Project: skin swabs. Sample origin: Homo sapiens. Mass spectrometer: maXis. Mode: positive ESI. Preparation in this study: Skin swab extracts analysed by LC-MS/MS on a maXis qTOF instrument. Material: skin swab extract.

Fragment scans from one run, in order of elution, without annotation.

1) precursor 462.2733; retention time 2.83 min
101.0410;108 | 102.0458;76 | 103.0184;149 | 130.0349;69 | 136.1156;87 | 145.0654;260 | 147.0464;495 | 148.0512;61 | 149.0438;73 | 165.0625;77 | 167.0957;100 | 177.1132;74 | 189.0885;87 | 191.0674;204 | 192.0764;104 | 205.0897;124 | 212.1022;77 | 221.1394;77 | 222.0926;67 | 227.1091;110 | 228.1190;133 | 248.9953;84 | 255.1160;69 | 260.0953;69 | 265.1513;81 | 278.0788;91 | 280.1297;83 | 321.1529;79 | 390.2045;76 | 403.9939;107 | 409.2285;1000 | 409.4279;90 | 410.2319;299 | 427.2366;66 | 460.2173;89 | 462.2724;492

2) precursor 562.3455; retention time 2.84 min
87.0436;66 | 103.0399;87 | 110.0716;64 | 115.0537;86 | 116.0571;80 | 131.0768;59 | 156.9741;65 | 199.1810;79 | 207.1534;90 | 228.1727;71 | 229.1482;54 | 231.1247;74 | 234.1396;72 | 238.1174;83 | 243.0941;81 | 260.0426;64 | 265.1655;55 | 283.1683;78 | 287.2082;59 | 313.1310;51 | 324.1179;93 | 331.1432;68 | 349.1451;68 | 395.2867;68 | 407.1664;58 | 407.2230;68 | 451.2166;55 | 466.1821;70 | 481.1139;53 | 486.2694;102 | 496.2836;66 | 517.2853;152 | 544.3315;137 | 557.3611;80 | 558.4523;122 | 562.3433;1000

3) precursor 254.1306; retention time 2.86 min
109.0641;130 | 112.0860;175 | 116.0711;305 | 120.0728;116 | 149.0157;249 | 151.0374;807 | 158.0910;301 | 158.1204;193 | 173.1296;135 | 187.1177;578 | 192.0924;76 | 193.0432;420 | 193.0839;1000 | 194.0520;122 | 194.0888;245 | 213.1165;114 | 231.9294;159 | 235.0878;165

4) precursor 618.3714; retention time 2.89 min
112.0857;76 | 116.0676;88 | 160.0969;67 | 183.0767;95 | 199.0683;65 | 201.1030;92 | 204.1203;154 | 211.1402;99 | 220.1576;78 | 229.1359;76 | 248.1487;178 | 274.0980;76 | 292.1774;149 | 292.9351;68 | 293.1821;83 | 306.6769;91 | 311.1905;93 | 326.1291;78 | 331.8594;71 | 336.1967;299 | 341.1430;75 | 352.2303;65 | 352.9527;74 | 360.0692;67 | 380.2273;312 | 391.9754;128 | 396.2584;80 | 424.2545;200 | 467.1786;69 | 479.1502;66 | 541.0312;73 | 576.2023;67 | 590.3648;113 | 614.8610;109 | 615.8135;80 | 618.3705;1000

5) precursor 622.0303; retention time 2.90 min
86.0950;60 | 109.0610;60 | 127.0890;45 | 167.0825;52 | 177.0846;46 | 180.0679;58 | 197.1671;48 | 229.9110;49 | 239.1559;47 | 240.1364;71 | 254.9265;57 | 306.1947;45 | 310.0137;66 | 349.9701;59 | 371.9103;51 | 373.1347;46 | 413.1489;50 | 413.9764;57 | 414.0951;55 | 417.1647;51 | 424.2424;56 | 441.2438;64 | 450.1198;50 | 455.9903;111 | 475.9941;44 | 491.2540;46 | 510.2715;47 | 514.2844;57 | 526.6678;46 | 533.2617;44 | 539.3112;62 | 539.9994;73 | 601.9816;75 | 602.3593;71 | 614.2823;48 | 622.0260;1000

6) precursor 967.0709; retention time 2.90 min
163.0598;34 | 164.9175;30 | 232.9262;31 | 239.9645;39 | 246.1187;39 | 251.1244;26 | 328.8461;26 | 328.9209;34 | 379.1218;34 | 454.9369;39 | 503.3059;26 | 521.2339;25 | 525.1844;28 | 543.9803;35 | 566.1324;26 | 566.9420;27 | 580.9576;32 | 617.2933;27 | 636.3104;35 | 677.9762;84 | 678.9869;40 | 691.1697;28 | 703.3337;34 | 744.3047;26 | 756.2375;25 | 785.0213;29 | 789.9913;170 | 790.0408;29 | 816.6461;28 | 852.4142;38 | 922.0105;1000 | 922.2220;30 | 923.0193;314 | 924.0015;55 | 937.4552;29 | 942.8170;42

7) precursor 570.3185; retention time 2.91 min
120.0860;144 | 132.9831;106 | 137.0585;108 | 143.0796;93 | 155.0887;90 | 168.9383;104 | 189.0680;60 | 202.0833;116 | 208.0978;96 | 222.0788;105 | 227.0389;117 | 242.1541;102 | 245.9218;74 | 247.0409;92 | 255.1553;125 | 257.1360;98 | 312.1176;79 | 320.0949;58 | 330.1735;62 | 356.2135;59 | 369.2012;63 | 382.0993;59 | 434.1732;92 | 463.2356;133 | 468.0754;81 | 468.1718;68 | 474.1820;83 | 478.0994;76 | 480.2601;119 | 536.3299;86 | 545.1069;112 | 553.3364;91 | 567.2792;80 | 567.3095;63 | 567.5429;97 | 570.3184;1000

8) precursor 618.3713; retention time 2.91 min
129.0992;698 | 159.0682;383 | 176.0860;383 | 196.0733;407 | 207.1374;543 | 211.1587;500 | 214.1303;537 | 249.0871;376 | 254.0905;605 | 267.9422;414 | 292.1697;370 | 306.1924;519 | 314.1104;407 | 322.1446;376 | 327.1912;469 | 333.9510;451 | 347.1123;383 | 352.9431;451 | 366.0395;364 | 373.9512;395 | 375.0169;549 | 392.0287;395 | 396.2010;512 | 407.2097;481 | 421.2637;414 | 428.7688;451 | 455.9785;642 | 506.9114;537 | 517.2880;383 | 518.3098;617 | 521.4769;506 | 535.6096;512 | 558.0462;506 | 558.3392;420 | 572.9343;580 | 618.3659;1000

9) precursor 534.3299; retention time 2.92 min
104.0182;114 | 137.0739;90 | 147.0424;99 | 148.0466;201 | 149.0424;100 | 166.0837;162 | 175.1178;125 | 189.0964;156 | 211.1439;139 | 227.1395;112 | 228.1249;129 | 235.1003;157 | 247.1130;107 | 269.1844;115 | 273.1403;181 | 278.1818;97 | 349.1676;146 | 351.1630;124 | 409.6912;114 | 411.1818;99 | 412.2372;162 | 427.1879;124 | 453.2462;405 | 454.2436;97 | 459.8846;182 | 462.2407;135 | 504.5076;124 | 509.4666;187 | 515.1124;92 | 515.2858;161 | 516.7315;94 | 517.1893;109 | 530.5082;162 | 531.9601;154 | 531.9975;102 | 534.3262;1000

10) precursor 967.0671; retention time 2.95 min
110.0698;42 | 193.1279;38 | 196.0745;34 | 211.1256;27 | 236.9579;29 | 240.1009;41 | 247.9272;38 | 257.1134;30 | 262.0757;33 | 270.1125;28 | 284.0836;26 | 308.9603;32 | 392.4640;30 | 412.1593;26 | 417.2104;26 | 438.1738;27 | 444.2038;51 | 453.8967;25 | 453.9387;28 | 455.9376;28 | 478.1357;26 | 486.1242;28 | 621.3747;24 | 635.9550;24 | 650.7068;49 | 657.9664;46 | 677.9778;64 | 789.9933;114 | 880.0216;35 | 922.0153;1000 | 922.1966;26 | 923.0223;223 | 924.0124;61 | 925.0100;28 | 941.4984;28 | 964.2758;47

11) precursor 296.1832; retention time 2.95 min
89.0581;468 | 93.0695;323 | 115.0709;298 | 131.0700;246 | 133.0880;471 | 155.0861;86 | 168.0999;166 | 176.1336;132 | 177.1072;1000 | 178.1139;188 | 179.0996;178 | 196.1116;182 | 200.9069;225 | 203.1085;95 | 208.9101;74 | 218.9422;166 | 221.1378;243 | 275.2541;114

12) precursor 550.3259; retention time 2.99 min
98.0591;21 | 103.0209;65 | 103.0379;25 | 145.0685;97 | 147.0462;460 | 148.0473;48 | 149.0482;23 | 165.0630;23 | 185.0629;23 | 186.1197;23 | 189.0940;64 | 191.0703;227 | 219.1541;21 | 233.1297;32 | 235.0970;70 | 236.0970;40 | 239.1597;20 | 241.0649;21 | 279.1367;21 | 285.1323;20 | 323.1533;57 | 384.2033;20 | 387.4244;21 | 414.9395;21 | 455.2233;44 | 456.2937;21 | 458.2583;20 | 465.2575;22 | 474.7161;22 | 497.2746;786 | 498.2812;233 | 499.2750;75 | 532.2557;27 | 547.4849;22 | 547.9800;22 | 550.3226;1000

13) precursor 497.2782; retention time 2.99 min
77.0010;101 | 103.0177;180 | 110.0686;71 | 144.0502;102 | 145.0672;277 | 147.0464;1000 | 148.0500;70 | 149.0468;82 | 165.0512;93 | 166.0824;65 | 171.1127;60 | 189.0838;181 | 190.0932;65 | 191.0678;225 | 191.1160;77 | 199.0826;108 | 205.0947;71 | 218.1379;80 | 220.0232;67 | 235.0981;164 | 236.1025;156 | 246.0476;98 | 271.1174;61 | 276.1446;67 | 279.1547;200 | 306.9087;66 | 310.0317;68 | 319.0644;65 | 339.8667;113 | 350.2013;66 | 369.1987;76 | 400.1865;82 | 407.2049;73 | 481.6965;73 | 494.0013;99 | 495.2773;214

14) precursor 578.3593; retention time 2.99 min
85.0286;57 | 116.0727;71 | 118.0775;81 | 120.0796;60 | 121.0839;75 | 135.0799;76 | 147.0474;105 | 148.0524;217 | 157.0965;65 | 166.0874;166 | 191.0776;57 | 194.1207;71 | 201.1278;81 | 203.0174;54 | 217.0815;72 | 231.1196;79 | 233.1166;56 | 235.0974;75 | 250.1440;75 | 252.1781;58 | 293.2090;58 | 309.1445;64 | 320.2126;67 | 366.1855;58 | 381.2216;77 | 390.7988;53 | 457.6845;65 | 484.7526;68 | 492.7744;57 | 492.8117;61 | 497.2812;222 | 498.2812;111 | 498.3177;83 | 536.2271;80 | 558.3607;55 | 578.3600;1000

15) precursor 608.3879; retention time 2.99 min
103.0378;337 | 103.0568;255 | 159.0853;261 | 191.0880;277 | 199.1462;271 | 213.1201;216 | 228.1195;243 | 231.0916;243 | 235.0953;207 | 261.9741;271 | 265.1205;237 | 267.1000;280 | 294.1889;195 | 350.2078;234 | 352.1341;283 | 359.1124;213 | 366.1890;334 | 368.2135;201 | 376.1786;195 | 379.6649;283 | 400.9659;216 | 401.1547;192 | 443.7171;304 | 509.2188;182 | 540.3027;222 | 546.0090;222 | 567.9608;310 | 574.2240;264 | 589.7948;216 | 591.3583;650 | 592.3501;286 | 601.5755;273 | 605.0331;428 | 605.3593;192 | 605.5736;258 | 608.3932;1000

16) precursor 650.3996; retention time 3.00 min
120.0627;270 | 133.0876;579 | 177.1074;364 | 181.1116;267 | 200.1403;408 | 201.1053;243 | 201.1233;246 | 235.1527;134 | 265.1586;230 | 286.1327;141 | 294.9754;241 | 310.1331;254 | 315.1656;144 | 340.1948;225 | 368.1368;259 | 369.1163;149 | 375.2092;175 | 382.1385;149 | 386.6856;149 | 442.2725;238 | 448.2300;139 | 460.0458;170 | 485.1539;207 | 494.7597;312 | 499.2791;175 | 506.0905;149 | 530.6068;296 | 560.2375;298 | 569.2515;160 | 582.1536;199 | 588.3206;204 | 632.0698;238 | 633.3883;173 | 635.3867;510 | 639.8566;298 | 650.3959;1000

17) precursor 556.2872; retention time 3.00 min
130.0482;191 | 167.0795;106 | 178.8616;112 | 182.0220;127 | 206.0361;124 | 206.1014;111 | 214.0862;114 | 228.1176;148 | 268.1577;111 | 304.1749;125 | 326.2021;102 | 328.9821;115 | 329.2159;124 | 334.1447;109 | 338.0258;117 | 377.1911;94 | 397.2566;96 | 410.2605;162 | 411.9896;109 | 419.0449;223 | 425.2554;106 | 433.0031;107 | 442.2594;107 | 470.2116;107 | 481.3384;139 | 487.2805;148 | 491.0501;145 | 496.3178;107 | 513.0729;102 | 520.1024;94 | 537.2701;297 | 546.9837;180 | 549.7997;125 | 554.2465;157 | 554.2704;140 | 556.2806;1000

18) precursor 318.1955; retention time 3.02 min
89.0590;1000 | 102.0661;96 | 124.0778;211 | 131.0743;63 | 133.0851;701 | 134.0864;57 | 153.0548;90 | 155.0983;96 | 168.1075;135 | 174.1119;68 | 177.0894;53 | 177.1105;355 | 178.0823;65 | 178.1115;73 | 193.0480;56 | 195.1202;78 | 207.0022;62 | 221.1363;211 | 221.1754;72 | 223.1696;70 | 255.1448;57 | 257.9026;66 | 258.9538;67 | 262.1630;58 | 265.1602;69 | 279.0551;86 | 303.2931;31

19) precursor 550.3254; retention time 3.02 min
104.0526;295 | 113.9608;456 | 115.9848;397 | 145.0629;249 | 164.9216;304 | 241.1275;295 | 253.0864;249 | 257.1967;380 | 259.1071;224 | 274.1489;253 | 277.1076;253 | 284.0926;274 | 301.1300;253 | 313.1294;388 | 319.0965;287 | 346.1387;380 | 369.1198;245 | 393.8538;215 | 402.1781;257 | 403.7171;300 | 410.2206;321 | 439.1879;279 | 455.2491;287 | 458.2145;274 | 463.2529;219 | 474.5485;338 | 479.2491;295 | 492.2212;240 | 497.2805;713 | 498.2269;190 | 498.3018;354 | 547.6565;388 | 548.1939;287 | 550.3250;1000

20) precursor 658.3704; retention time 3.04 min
118.0849;63 | 130.0900;75 | 136.0755;91 | 144.1202;92 | 159.0794;64 | 165.0508;63 | 214.9399;76 | 231.1384;67 | 257.2031;99 | 264.0537;64 | 264.1636;74 | 267.1765;64 | 268.1754;59 | 268.9894;83 | 270.1363;66 | 272.1114;88 | 312.1761;76 | 333.0510;70 | 335.1793;60 | 358.8856;63 | 418.6963;102 | 435.0861;63 | 465.2444;57 | 471.0344;87 | 474.2535;68 | 482.2818;65 | 526.2734;69 | 543.8892;102 | 544.8592;58 | 562.2535;62 | 562.7360;85 | 585.0087;63 | 620.9516;80 | 646.2567;79 | 656.3603;138 | 658.3708;1000

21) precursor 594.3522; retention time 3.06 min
89.0611;11 | 103.0203;17 | 145.0673;34 | 146.0655;14 | 147.0463;214 | 148.0450;25 | 149.0430;15 | 177.1096;38 | 189.0947;27 | 191.0746;123 | 202.0785;15 | 229.1159;13 | 235.0989;82 | 244.0896;12 | 265.1684;12 | 277.1443;24 | 279.1252;54 | 297.1420;18 | 324.1576;14 | 326.2396;11 | 367.1992;27 | 368.1811;11 | 388.1620;11 | 395.2466;11 | 421.7770;11 | 499.2652;33 | 499.6969;13 | 541.3040;439 | 542.3079;128 | 543.3032;48 | 583.3361;11 | 588.7050;20 | 591.2841;11 | 591.5352;15 | 592.3481;14 | 594.3503;1000

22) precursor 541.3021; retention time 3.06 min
84.0751;225 | 103.0217;212 | 117.0930;203 | 145.0682;250 | 146.0755;197 | 147.0455;1000 | 148.0189;182 | 148.0466;479 | 158.0785;173 | 189.0908;337 | 191.0670;891 | 191.0943;245 | 213.1259;125 | 228.1212;142 | 233.1199;376 | 235.0967;542 | 236.1103;168 | 279.1358;254 | 287.1659;125 | 297.9298;144 | 323.1831;182 | 332.2153;162 | 333.2187;166 | 334.9044;147 | 341.9328;232 | 345.2203;173 | 358.1434;153 | 427.3130;155 | 442.5026;201 | 444.1936;123 | 445.2833;151 | 451.4907;182 | 462.0815;186 | 500.9878;173 | 507.5114;177 | 539.3028;862

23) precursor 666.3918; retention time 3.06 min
121.1008;148 | 133.0826;374 | 153.0444;109 | 165.0567;99 | 183.1507;194 | 208.1038;118 | 222.1069;127 | 229.1215;106 | 239.1237;106 | 243.0858;156 | 249.1336;99 | 262.1304;141 | 323.1666;111 | 324.1320;141 | 402.8705;100 | 445.6534;106 | 462.0338;139 | 468.1828;105 | 499.7688;115 | 508.2592;112 | 511.2254;136 | 525.0811;117 | 537.9633;111 | 565.6972;111 | 575.5579;168 | 603.3578;97 | 605.2493;112 | 612.8643;121 | 613.9894;156 | 622.0322;362 | 622.3127;156 | 623.0472;364 | 659.5185;129 | 661.5963;117 | 664.8301;138 | 666.3906;1000

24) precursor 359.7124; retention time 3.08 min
89.0592;530 | 107.0710;141 | 133.0832;546 | 134.0903;126 | 144.0723;152 | 166.0817;143 | 171.0306;154 | 173.0737;143 | 177.1131;434 | 178.1019;123 | 188.1001;271 | 190.0491;128 | 197.1255;139 | 199.1801;585 | 201.1044;156 | 209.1003;128 | 210.1166;396 | 217.1054;173 | 221.1402;201 | 227.1701;324 | 228.1750;253 | 232.1319;152 | 233.0668;143 | 233.1260;125 | 262.1819;172 | 276.1577;141 | 294.1443;164 | 307.1708;170 | 312.0657;159 | 329.1877;258 | 337.1584;146 | 341.2083;170 | 351.1970;1000 | 351.7010;225 | 351.7141;206 | 355.0686;141

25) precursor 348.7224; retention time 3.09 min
89.0610;865 | 131.0685;262 | 133.0856;1000 | 143.0941;365 | 155.1016;264 | 166.0587;163 | 177.1148;528 | 178.1173;215 | 197.1035;199 | 199.1278;275 | 203.0693;179 | 211.0389;153 | 215.1329;194 | 221.1380;409 | 222.1484;150 | 238.0181;189 | 239.1528;122 | 240.1235;202 | 240.9645;161 | 265.9901;148 | 266.1674;158 | 279.1193;199 | 284.1822;166 | 290.9965;150 | 291.0573;321 | 296.0610;171 | 298.1795;122 | 303.1955;166 | 309.1923;246 | 318.2002;334 | 340.2102;184 | 347.1741;251 | 347.1978;205

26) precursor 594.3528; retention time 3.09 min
86.1010;232 | 103.0401;216 | 104.0213;260 | 116.0717;267 | 134.0918;219 | 145.0664;222 | 147.0467;355 | 182.0564;216 | 187.1053;314 | 189.0976;229 | 191.0874;540 | 215.1416;209 | 221.0479;248 | 243.0228;216 | 267.1218;209 | 298.1013;324 | 325.2177;216 | 367.1709;241 | 436.9814;251 | 447.0423;222 | 448.2053;260 | 459.7722;267 | 504.2959;229 | 505.1759;311 | 541.2990;965 | 542.3167;251 | 543.3172;251 | 544.4815;416 | 545.7754;292 | 577.9105;371 | 583.2486;209 | 588.3284;387 | 592.3062;340 | 592.3533;225 | 592.3836;213 | 594.3455;1000

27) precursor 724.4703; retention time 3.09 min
133.0882;124 | 157.1315;47 | 197.1602;81 | 216.1178;40 | 221.1364;55 | 222.1370;41 | 227.0990;64 | 228.1122;56 | 286.1321;61 | 293.1418;39 | 313.1963;63 | 341.2219;41 | 342.0152;44 | 345.1061;45 | 345.1502;49 | 359.1661;51 | 398.1732;41 | 404.1478;57 | 420.1801;41 | 443.0774;49 | 449.1942;80 | 479.7736;53 | 496.2468;58 | 512.1487;68 | 578.3793;44 | 586.8486;63 | 647.7877;49 | 648.2911;55 | 656.3853;51 | 667.3397;54 | 671.3707;64 | 675.1541;39 | 679.4111;66 | 685.3193;44 | 720.3456;60 | 724.4678;1000

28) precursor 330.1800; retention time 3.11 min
89.0546;382 | 102.0462;378 | 144.0797;960 | 145.0059;189 | 145.0780;299 | 156.0798;390 | 171.0882;1000 | 175.0368;295 | 183.0658;299 | 187.0650;358 | 196.0876;563 | 247.0153;205 | 259.1641;295 | 313.1631;941 | 328.0840;272 | 328.2475;157 | 330.1781;622

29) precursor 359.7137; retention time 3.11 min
87.0434;323 | 133.0776;421 | 177.1142;326 | 204.1471;180 | 210.9778;44 | 221.1548;174 | 229.0896;244 | 232.1369;367 | 244.0850;209 | 257.2090;301 | 271.9690;275 | 284.6893;215 | 305.1687;250 | 341.2465;339 | 351.2034;1000 | 351.6933;244 | 358.1463;247

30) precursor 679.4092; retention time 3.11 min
103.0373;458 | 129.1009;278 | 166.0906;319 | 176.0986;322 | 177.1083;388 | 181.1373;425 | 187.1402;267 | 216.1347;267 | 243.1198;267 | 250.1449;308 | 276.0657;253 | 298.1083;242 | 299.1724;271 | 325.1380;289 | 331.1369;289 | 348.1387;238 | 359.1288;253 | 406.2877;256 | 411.2027;344 | 417.7358;322 | 426.2626;348 | 475.1700;242 | 501.2950;242 | 510.2405;348 | 531.8952;267 | 545.3246;278 | 556.2632;282 | 574.3442;374 | 586.7911;253 | 587.2044;245 | 619.4844;443 | 633.7423;238 | 638.9623;392 | 673.3463;370 | 674.0180;461 | 679.4127;1000

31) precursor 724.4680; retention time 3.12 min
133.0826;379 | 137.0943;516 | 179.1217;324 | 187.0657;333 | 201.1178;320 | 202.1162;448 | 221.1302;283 | 293.1740;329 | 294.1451;306 | 313.1943;297 | 371.1277;338 | 375.2071;311 | 376.1929;479 | 405.9771;388 | 415.1528;301 | 416.1520;315 | 435.0034;420 | 497.0690;393 | 523.2288;347 | 529.3579;393 | 533.1755;406 | 563.3134;498 | 574.6141;311 | 593.7759;406 | 608.8595;493 | 630.2944;384 | 644.7481;375 | 664.2835;283 | 700.9373;283 | 705.9081;292 | 708.0997;749 | 720.7076;448 | 721.8780;521 | 722.3652;457 | 722.6030;470 | 724.4594;1000

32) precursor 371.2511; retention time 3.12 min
112.9857;360 | 114.0876;245 | 177.1112;402 | 261.2701;80 | 263.0809;290 | 267.1354;259 | 290.1670;290 | 293.9392;182 | 309.1801;199 | 335.3187;161 | 351.2110;252 | 353.1678;203 | 369.1809;1000 | 369.2454;213

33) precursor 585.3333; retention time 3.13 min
77.0351;57 | 82.0688;71 | 95.0230;56 | 103.0210;57 | 103.0581;61 | 117.0941;73 | 120.0810;83 | 133.0854;228 | 136.0728;67 | 147.0453;1000 | 165.0536;61 | 189.0902;186 | 191.0708;416 | 233.1350;143 | 235.1053;216 | 246.1669;56 | 250.2638;61 | 279.1302;61 | 279.1523;59 | 280.1240;58 | 281.1343;61 | 321.1777;65 | 327.1795;64 | 341.1505;67 | 369.1892;71 | 377.1816;396 | 392.9795;61 | 395.2398;59 | 450.2285;94 | 480.2134;75 | 491.7065;57 | 531.4927;64 | 563.5715;95 | 566.4069;77 | 583.3289;375 | 585.3378;67

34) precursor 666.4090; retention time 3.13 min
133.0921;78 | 147.0461;394 | 161.1182;104 | 191.0746;261 | 191.1182;126 | 215.0603;115 | 220.1104;89 | 226.1730;83 | 227.1244;87 | 236.1067;89 | 237.1327;81 | 248.1631;123 | 249.0363;81 | 259.1662;170 | 294.1533;108 | 295.1829;90 | 317.1738;99 | 352.9518;92 | 361.8799;79 | 437.7434;138 | 476.1034;90 | 502.9921;78 | 544.2344;78 | 550.1638;110 | 558.0103;91 | 570.3204;100 | 588.0658;170 | 606.1927;122 | 618.3508;105 | 620.5439;94 | 622.0293;588 | 661.3638;172 | 664.1151;146 | 664.4088;79 | 664.7636;94 | 666.4070;1000

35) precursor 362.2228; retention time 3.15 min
89.0586;1000 | 95.0463;83 | 106.0216;75 | 111.0428;121 | 117.0877;76 | 124.0787;306 | 133.0853;673 | 134.1241;112 | 146.0920;178 | 149.0798;95 | 153.0403;84 | 155.0904;136 | 160.1043;124 | 163.0861;165 | 175.0964;95 | 177.1104;685 | 178.1133;121 | 179.1154;112 | 187.1131;107 | 193.0499;396 | 194.0720;84 | 200.1239;120 | 203.1292;99 | 221.1378;185 | 228.1122;104 | 229.1925;90 | 234.1446;85 | 237.1369;74 | 283.2080;114 | 286.0706;95 | 288.1809;94 | 293.9772;118 | 298.1137;75 | 339.0060;77 | 343.1252;76 | 345.0576;85

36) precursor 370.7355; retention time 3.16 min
87.0410;133 | 89.0594;583 | 89.0846;212 | 133.0852;1000 | 134.0892;193 | 141.0722;143 | 151.0950;135 | 174.1074;131 | 177.1118;342 | 178.9860;105 | 193.0497;144 | 194.0481;135 | 217.1003;122 | 221.1327;296 | 222.9390;178 | 223.1563;114 | 228.1184;122 | 239.1466;135 | 243.1528;169 | 309.1938;122 | 309.2338;156 | 315.9237;98 | 328.2505;101 | 335.0179;111 | 335.1961;94 | 337.1254;109 | 351.1886;182 | 351.3098;133 | 353.2029;161 | 354.2197;113 | 355.1782;128 | 362.2223;360 | 362.7261;328

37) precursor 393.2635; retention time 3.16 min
89.0550;455 | 103.0356;545 | 131.0690;689 | 133.0831;765 | 145.0450;849 | 175.0992;386 | 181.0181;318 | 208.0649;515 | 221.1383;826 | 224.0843;386 | 224.8706;583 | 233.0674;591 | 282.1426;561 | 324.1155;348 | 325.1559;409 | 347.1826;591 | 349.1234;477 | 351.3749;424 | 353.2120;1000 | 357.1584;379 | 373.2470;735 | 376.0840;114

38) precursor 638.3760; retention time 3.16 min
103.0376;455 | 121.0315;407 | 134.0872;392 | 141.1007;365 | 147.0442;1000 | 165.0514;444 | 188.0769;339 | 191.0674;539 | 213.0927;370 | 226.0789;429 | 231.0724;508 | 253.0918;339 | 268.1627;476 | 310.9421;301 | 324.1290;381 | 373.8777;317 | 396.2110;333 | 404.0036;392 | 408.7201;577 | 415.2213;301 | 443.2148;418 | 454.2209;381 | 455.1914;312 | 461.2867;312 | 471.2299;381 | 495.2937;561 | 503.1904;365 | 507.2547;471 | 567.2762;487 | 587.3295;392 | 599.2490;407 | 605.2700;482 | 616.0547;571 | 619.3716;376 | 635.8163;381 | 636.6920;365

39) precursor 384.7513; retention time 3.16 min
103.0405;534 | 105.0713;1000 | 118.0816;164 | 132.1042;486 | 133.0848;809 | 146.1027;706 | 155.1216;370 | 169.0087;391 | 181.0838;479 | 183.0281;486 | 191.1010;438 | 211.0854;418 | 211.1167;274 | 216.0673;507 | 239.1497;569 | 244.1208;486 | 261.1271;548 | 271.1871;445 | 304.7661;110 | 318.7020;651 | 332.0314;158 | 351.2290;425 | 359.2479;288 | 363.9296;349 | 369.2177;377 | 373.7094;986 | 383.1984;397

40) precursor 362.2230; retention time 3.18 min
80.9440;123 | 111.1162;177 | 147.0490;134 | 153.0537;186 | 161.1131;209 | 163.0566;160 | 177.0831;186 | 185.0844;156 | 189.0888;60 | 193.0516;294 | 206.0173;130 | 217.0837;192 | 221.1423;130 | 228.1176;162 | 231.1059;123 | 232.9117;86 | 235.1238;26 | 251.1938;205 | 272.1898;168 | 282.8361;140 | 285.1203;86 | 299.0809;140 | 303.0786;73 | 305.1129;41 | 326.1579;95 | 326.2329;1000 | 333.1673;209 | 335.0605;112 | 356.0852;121 | 360.1471;179
